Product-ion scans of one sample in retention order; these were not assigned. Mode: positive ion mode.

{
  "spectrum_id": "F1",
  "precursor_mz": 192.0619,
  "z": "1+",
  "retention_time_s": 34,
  "mz_array": [82.0139, 86.9926, 100.0243, 105.0033, 110.0086, 118.0349, 128.0192, 146.0298, 151.0352],
  "intensity_array": [2, 3, 14, 7, 8, 5, 100, 18, 4]
}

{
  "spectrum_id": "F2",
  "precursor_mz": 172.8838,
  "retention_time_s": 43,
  "mz_array": [81.0336, 81.0702, 83.0495, 85.0650, 89.0710, 90.9034, 95.0492, 95.0857, 97.0078, 97.0285, 98.9843, 99.0035, 99.0442, 109.0650, 109.1013, 110.0604, 111.0443, 113.0598, 117.9907, 122.0195, 127.0755, 128.0709, 131.9303, 132.0040, 136.0014, 137.0607, 141.0548, 142.0500, 146.9614, 149.9408, 150.0145, 155.0817, 167.9513, 172.8839],
  "intensity_array": [1, 1, 1, 1, 1, 2, 1, 1, 1, 1, 3, 3, 1, 1, 1, 1, 1, 1, 5, 15, 1, 1, 2, 4, 6, 1, 1, 1, 1, 9, 27, 1, 1, 100]
}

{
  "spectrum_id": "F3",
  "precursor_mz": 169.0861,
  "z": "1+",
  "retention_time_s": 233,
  "mz_array": [79.0545, 81.0702, 85.0650, 91.0544, 95.0493, 95.0857, 99.0443, 105.0701, 107.0858, 109.0650, 111.0443, 123.0806, 127.0756, 133.0651, 141.0913, 151.0757, 169.0868],
  "intensity_array": [5, 21, 3, 10, 14, 24, 2, 22, 5, 57, 3, 100, 4, 14, 8, 51, 57]
}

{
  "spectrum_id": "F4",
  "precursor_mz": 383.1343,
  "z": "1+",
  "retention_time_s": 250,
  "mz_array": [109.0651, 157.1013, 173.0964, 187.1122, 189.0920, 199.1119, 203.1074, 213.0917, 215.1069, 217.0865, 227.1077, 229.1229, 231.1018, 245.1169, 255.1034, 255.1394, 257.1180, 259.0971, 273.1132, 275.1286, 283.1337, 291.1243, 301.1083, 301.1441, 305.1036, 319.1190, 329.1024, 329.1404, 337.1292, 347.1135, 347.1502, 348.1497, 365.1201, 365.1691, 366.1151, 366.1624],
  "intensity_array": [30, 30, 33, 38, 41, 38, 39, 36, 31, 31, 39, 38, 45, 44, 35, 31, 36, 42, 69, 30, 34, 32, 75, 48, 32, 100, 31, 36, 52, 68, 51, 39, 90, 50, 32, 42]
}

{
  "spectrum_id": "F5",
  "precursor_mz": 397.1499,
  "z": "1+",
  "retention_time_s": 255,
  "mz_array": [145.1013, 177.0909, 189.0910, 199.1116, 201.0913, 203.1069, 213.0919, 215.1066, 227.1076, 229.1229, 231.1020, 241.1228, 243.1024, 243.1390, 245.1178, 255.1012, 259.0972, 269.1176, 271.1337, 273.1126, 287.1285, 291.1246, 297.1129, 301.1081, 305.1394, 315.1235, 315.1602, 319.1192, 333.1341, 343.1183, 351.1469, 361.1296, 362.1274, 379.1419, 380.1351, 397.1472],
  "intensity_array": [34, 27, 29, 30, 31, 31, 31, 33, 45, 37, 31, 44, 29, 28, 50, 32, 30, 49, 37, 49, 65, 29, 40, 34, 32, 74, 35, 37, 84, 39, 53, 82, 44, 75, 44, 100]
}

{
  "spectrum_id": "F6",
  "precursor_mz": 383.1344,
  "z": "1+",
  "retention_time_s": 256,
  "mz_array": [157.1016, 187.1121, 189.0910, 199.1119, 201.0914, 203.1068, 213.0916, 213.1268, 215.1064, 227.1074, 229.1228, 231.1018, 241.1227, 245.1188, 257.1175, 259.0963, 259.1335, 273.1128, 273.1486, 275.1283, 277.1076, 291.1235, 301.1075, 301.1440, 305.1035, 319.1180, 319.1552, 329.1017, 329.1398, 337.1277, 347.1129, 347.1504, 348.1521, 365.1211, 365.1669, 366.1632],
  "intensity_array": [35, 42, 41, 35, 38, 43, 37, 35, 44, 45, 44, 53, 36, 40, 33, 54, 35, 82, 37, 34, 40, 49, 86, 72, 38, 100, 57, 33, 46, 63, 82, 66, 37, 97, 50, 49]
}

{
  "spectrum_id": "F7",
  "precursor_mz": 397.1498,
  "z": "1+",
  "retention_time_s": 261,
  "mz_array": [109.0653, 157.1015, 159.0808, 173.0964, 185.0964, 187.1112, 199.1125, 201.0914, 211.1126, 215.1072, 227.1070, 229.1230, 241.1231, 245.1169, 255.1020, 269.1183, 271.1339, 273.1128, 287.1284, 289.1442, 291.1237, 297.1129, 301.1081, 305.1388, 315.1231, 315.1604, 319.1189, 333.1343, 343.1179, 351.1452, 361.1292, 361.1665, 362.1247, 379.1386, 380.1328, 397.1451],
  "intensity_array": [29, 29, 30, 33, 29, 31, 30, 30, 29, 34, 45, 29, 47, 37, 37, 50, 33, 57, 58, 29, 31, 33, 29, 29, 76, 32, 30, 85, 32, 46, 83, 36, 41, 100, 36, 91]
}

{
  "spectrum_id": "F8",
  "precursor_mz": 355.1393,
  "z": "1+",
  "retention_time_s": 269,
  "mz_array": [109.0650, 119.0859, 145.1018, 157.1014, 159.1172, 173.0964, 175.0755, 175.1119, 177.0908, 185.0960, 187.1124, 189.0914, 199.1122, 203.1071, 217.0862, 217.1227, 227.1070, 229.1223, 231.1017, 231.1368, 245.1173, 249.1120, 263.1279, 273.1127, 273.1491, 277.1086, 291.1230, 291.1580, 301.1075, 309.1344, 319.1180, 319.1548, 320.1161, 337.1296, 338.1273, 338.1597],
  "intensity_array": [34, 29, 35, 29, 32, 32, 32, 37, 34, 35, 33, 35, 40, 51, 32, 38, 45, 31, 53, 29, 79, 39, 38, 76, 32, 39, 100, 29, 43, 48, 92, 51, 47, 98, 45, 31]
}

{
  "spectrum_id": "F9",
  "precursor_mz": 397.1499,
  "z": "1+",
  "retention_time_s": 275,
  "mz_array": [157.1014, 159.0811, 161.0965, 171.1167, 187.1114, 201.0913, 215.1080, 217.1217, 227.1067, 229.1224, 241.1226, 243.1026, 243.1380, 245.1182, 255.1021, 259.1318, 269.1179, 271.1325, 273.1122, 287.1284, 291.1227, 297.1129, 305.1392, 315.1232, 315.1599, 319.1189, 333.1338, 343.1180, 343.1552, 351.1450, 361.1284, 361.1663, 362.1269, 379.1372, 380.1347, 397.1441],
  "intensity_array": [34, 29, 31, 28, 28, 31, 30, 28, 41, 35, 45, 28, 33, 45, 39, 29, 36, 31, 47, 70, 33, 33, 37, 95, 43, 31, 90, 39, 30, 56, 79, 47, 38, 92, 40, 100]
}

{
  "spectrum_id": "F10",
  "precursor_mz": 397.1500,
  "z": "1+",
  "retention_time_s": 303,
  "mz_array": [95.0493, 109.0650, 173.0967, 189.0911, 203.1072, 215.1070, 217.1219, 227.1072, 229.1232, 241.1228, 243.1384, 245.1171, 255.1383, 259.1334, 269.1180, 273.1128, 287.1283, 291.1237, 297.1493, 301.1440, 305.1387, 315.1230, 315.1593, 319.1179, 333.1333, 333.1701, 343.1242, 343.1531, 351.1436, 361.1283, 361.1661, 362.1251, 362.1694, 379.1351, 379.1819, 380.1336],
  "intensity_array": [43, 46, 47, 51, 49, 40, 47, 43, 49, 55, 41, 51, 41, 49, 59, 69, 88, 49, 43, 42, 45, 79, 94, 62, 100, 65, 53, 67, 61, 99, 68, 46, 54, 96, 67, 47]
}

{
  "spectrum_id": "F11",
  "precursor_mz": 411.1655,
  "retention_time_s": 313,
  "mz_array": [83.0495, 123.0806, 133.1017, 145.1012, 161.0960, 171.1168, 173.0965, 177.0914, 189.0910, 199.1111, 201.0906, 227.1073, 241.1225, 255.1387, 259.1341, 269.1182, 283.1331, 285.1495, 287.1288, 301.1440, 311.1282, 315.1235, 329.1388, 329.1760, 330.1402, 333.1344, 347.1499, 348.1497, 357.1330, 357.1706, 365.1599, 375.1447, 376.1447, 393.1528, 394.1516, 411.1619],
  "intensity_array": [31, 32, 32, 35, 31, 36, 46, 33, 34, 32, 32, 40, 46, 34, 32, 48, 48, 34, 53, 67, 45, 40, 78, 40, 31, 43, 89, 36, 49, 31, 50, 83, 69, 94, 56, 100]
}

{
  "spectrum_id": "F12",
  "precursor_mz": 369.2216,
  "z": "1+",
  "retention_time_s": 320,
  "mz_array": [78.0454, 113.0598, 141.0852, 164.0821, 259.1334, 287.1285, 305.1388, 333.1332, 351.1442, 369.2220],
  "intensity_array": [3, 100, 69, 6, 2, 3, 3, 4, 3, 86]
}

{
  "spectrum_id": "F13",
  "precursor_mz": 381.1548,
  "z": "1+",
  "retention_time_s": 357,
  "mz_array": [83.0494, 109.0650, 119.0857, 135.0805, 161.0962, 171.1166, 173.0964, 177.0916, 187.1116, 189.0908, 215.1081, 217.1226, 225.1283, 229.1227, 243.1377, 253.1234, 257.1176, 257.1535, 271.1335, 271.1679, 275.1282, 289.1444, 299.1281, 299.1647, 303.1229, 303.1590, 317.1391, 317.1756, 327.1592, 335.1492, 345.1328, 345.1704, 346.1699, 363.1434, 363.1841, 381.1526],
  "intensity_array": [20, 19, 23, 19, 22, 20, 22, 18, 19, 19, 23, 19, 18, 30, 31, 20, 23, 21, 31, 26, 20, 22, 37, 32, 19, 23, 47, 39, 23, 31, 32, 47, 21, 44, 44, 100]
}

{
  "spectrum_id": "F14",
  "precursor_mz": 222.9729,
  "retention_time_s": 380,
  "mz_array": [95.0605, 96.0683, 159.1171, 177.1275, 187.1119, 205.1223, 222.9729],
  "intensity_array": [21, 67, 1, 2, 2, 5, 100]
}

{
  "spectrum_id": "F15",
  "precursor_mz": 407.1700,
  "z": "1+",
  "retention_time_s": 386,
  "mz_array": [95.0858, 107.0856, 109.0650, 119.0856, 145.1015, 157.1014, 169.1012, 183.1171, 187.1122, 199.1119, 215.1072, 227.1070, 229.1224, 241.1228, 255.1382, 269.1542, 283.1332, 283.1693, 297.1490, 297.1855, 301.1436, 311.1654, 315.1601, 325.1436, 325.1801, 329.1397, 343.1545, 343.1917, 353.1753, 361.1646, 371.1455, 371.1893, 375.1420, 389.1533, 389.2043, 407.1680],
  "intensity_array": [8, 10, 9, 9, 9, 9, 8, 9, 8, 9, 10, 9, 9, 8, 12, 12, 10, 13, 12, 8, 9, 9, 11, 12, 15, 10, 22, 14, 10, 18, 17, 14, 9, 26, 19, 100]
}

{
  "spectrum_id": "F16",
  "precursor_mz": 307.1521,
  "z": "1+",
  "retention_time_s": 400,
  "mz_array": [105.0701, 107.0855, 109.0651, 119.0856, 121.1014, 123.0806, 133.1012, 145.1015, 149.0966, 157.1011, 159.1173, 161.0971, 171.1168, 173.0965, 173.1327, 185.1323, 187.1119, 189.0556, 197.1324, 201.1275, 215.1074, 215.1433, 217.0499, 219.1389, 229.1222, 233.1172, 243.1383, 243.1750, 247.1332, 261.1490, 271.1332, 271.1685, 289.1071, 289.1432, 289.1796, 307.1518],
  "intensity_array": [2, 2, 2, 3, 2, 2, 3, 3, 2, 2, 3, 2, 2, 3, 3, 2, 2, 2, 2, 2, 2, 3, 63, 2, 3, 2, 6, 2, 2, 5, 3, 4, 28, 7, 5, 100]
}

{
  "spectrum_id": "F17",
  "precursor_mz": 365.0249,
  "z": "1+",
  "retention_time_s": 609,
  "mz_array": [101.0234, 123.0805, 137.0963, 138.1041, 150.1041, 177.0912, 192.1147, 205.0862, 219.1019, 220.1098, 223.0968, 238.1203],
  "intensity_array": [3, 4, 3, 3, 3, 15, 15, 65, 3, 75, 10, 100]
}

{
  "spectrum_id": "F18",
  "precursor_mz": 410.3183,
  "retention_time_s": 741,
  "mz_array": [227.1064, 279.7068, 283.1027, 283.1699, 339.2323, 354.2557, 369.1882, 395.2948, 410.3191],
  "intensity_array": [3, 2, 2, 17, 100, 58, 6, 65, 87]
}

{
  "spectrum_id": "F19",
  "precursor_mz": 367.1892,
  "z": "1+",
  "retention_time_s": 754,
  "mz_array": [123.0419, 142.9389, 179.8691, 237.1094, 367.1899],
  "intensity_array": [4, 73, 3, 5, 100]
}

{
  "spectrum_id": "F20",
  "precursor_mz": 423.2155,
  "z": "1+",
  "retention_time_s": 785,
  "mz_array": [80.9481, 82.9451, 90.9768, 91.8676, 106.1175, 125.1670, 125.9360, 150.9325, 158.9643, 191.8800, 216.9233, 218.9203, 226.9521, 322.0612, 423.2157],
  "intensity_array": [2, 16, 20, 1, 1, 1, 1, 1, 10, 1, 1, 13, 10, 1, 100]
}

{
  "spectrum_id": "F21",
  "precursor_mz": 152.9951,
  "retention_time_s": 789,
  "mz_array": [79.9968, 88.0044, 88.0231, 88.9525, 89.0021, 97.0097, 98.0074, 98.0173, 100.0144, 101.0113, 106.9633, 107.0126, 109.0195, 111.0203, 111.9684, 112.0180, 115.9641, 117.9596, 118.9676, 129.9791, 130.0168, 133.9746, 135.9702, 138.9806, 140.9756, 152.9952],
  "intensity_array": [7, 17, 2, 10, 100, 8, 50, 8, 30, 12, 3, 2, 4, 6, 39, 43, 8, 29, 4, 20, 2, 4, 18, 2, 12, 3]
}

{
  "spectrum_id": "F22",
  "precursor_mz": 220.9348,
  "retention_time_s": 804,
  "mz_array": [90.9768, 137.0599, 161.0964, 165.0550, 175.1120, 179.1063, 193.1222, 203.1077],
  "intensity_array": [100, 6, 10, 8, 5, 5, 4, 3]
}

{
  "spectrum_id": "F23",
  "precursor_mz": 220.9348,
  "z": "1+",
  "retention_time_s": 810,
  "mz_array": [90.9768, 119.0861, 133.1012, 137.0598, 147.1173, 161.0963, 165.0549, 175.1117, 179.1067, 193.1221, 203.1068],
  "intensity_array": [100, 2, 3, 7, 2, 11, 8, 6, 4, 5, 4]
}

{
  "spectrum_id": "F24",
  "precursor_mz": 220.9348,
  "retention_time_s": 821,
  "mz_array": [90.9768, 119.0857, 133.1016, 137.0599, 161.0963, 165.0549, 175.1118, 179.1062, 193.1226, 203.1065],
  "intensity_array": [100, 3, 3, 7, 12, 11, 6, 6, 4, 4]
}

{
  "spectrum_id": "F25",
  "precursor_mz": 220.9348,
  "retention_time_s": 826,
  "mz_array": [90.9768, 133.1014, 137.0601, 147.1172, 161.0962, 165.0548, 175.1115, 179.1069, 193.1219, 203.1069],
  "intensity_array": [100, 3, 6, 2, 13, 10, 5, 6, 4, 3]
}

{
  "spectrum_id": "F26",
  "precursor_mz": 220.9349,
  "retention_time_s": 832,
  "mz_array": [90.9768, 105.0702, 133.1013, 137.0601, 161.0965, 165.0548, 175.1121, 179.1076, 193.1224, 203.1062, 203.1441],
  "intensity_array": [100, 2, 3, 9, 13, 11, 7, 5, 5, 4, 2]
}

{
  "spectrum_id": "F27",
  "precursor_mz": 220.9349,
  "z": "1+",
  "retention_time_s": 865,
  "mz_array": [90.9768, 105.0701, 119.0857, 125.0602, 133.1016, 137.0600, 151.1120, 161.0963, 165.0547, 175.0761, 175.1121, 175.1483, 179.1068, 193.1228, 203.1064],
  "intensity_array": [100, 3, 3, 2, 3, 10, 2, 16, 12, 2, 7, 2, 7, 5, 5]
}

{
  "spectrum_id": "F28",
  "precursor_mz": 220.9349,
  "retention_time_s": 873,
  "mz_array": [90.9768, 105.0700, 119.0860, 125.0601, 133.1012, 137.0599, 161.0964, 165.0550, 175.1122, 179.1072, 193.1223, 203.1076],
  "intensity_array": [100, 3, 3, 3, 3, 8, 19, 12, 6, 6, 7, 6]
}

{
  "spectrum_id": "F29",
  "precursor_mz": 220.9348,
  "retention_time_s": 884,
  "mz_array": [90.9768, 125.0599, 133.1010, 137.0601, 161.0962, 165.0547, 175.0759, 175.1118, 179.1069, 193.1224, 203.1059],
  "intensity_array": [100, 2, 2, 7, 12, 12, 2, 8, 6, 7, 6]
}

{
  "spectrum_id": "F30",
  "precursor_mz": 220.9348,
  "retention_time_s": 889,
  "mz_array": [90.9768, 133.1012, 137.0597, 161.0965, 165.0547, 175.1111, 179.1062, 193.1227, 203.1057],
  "intensity_array": [100, 2, 7, 14, 12, 5, 5, 5, 5]
}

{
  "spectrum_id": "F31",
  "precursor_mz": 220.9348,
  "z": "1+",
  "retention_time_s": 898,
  "mz_array": [90.9768, 133.1014, 137.0601, 147.1174, 161.0962, 165.0549, 175.1114, 179.1067, 193.1226, 203.1066],
  "intensity_array": [100, 3, 7, 2, 14, 14, 6, 5, 5, 5]
}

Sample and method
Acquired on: Q Exactive
Run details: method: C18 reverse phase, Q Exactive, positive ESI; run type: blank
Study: Lab ETNP 2017 and 2018
Accession: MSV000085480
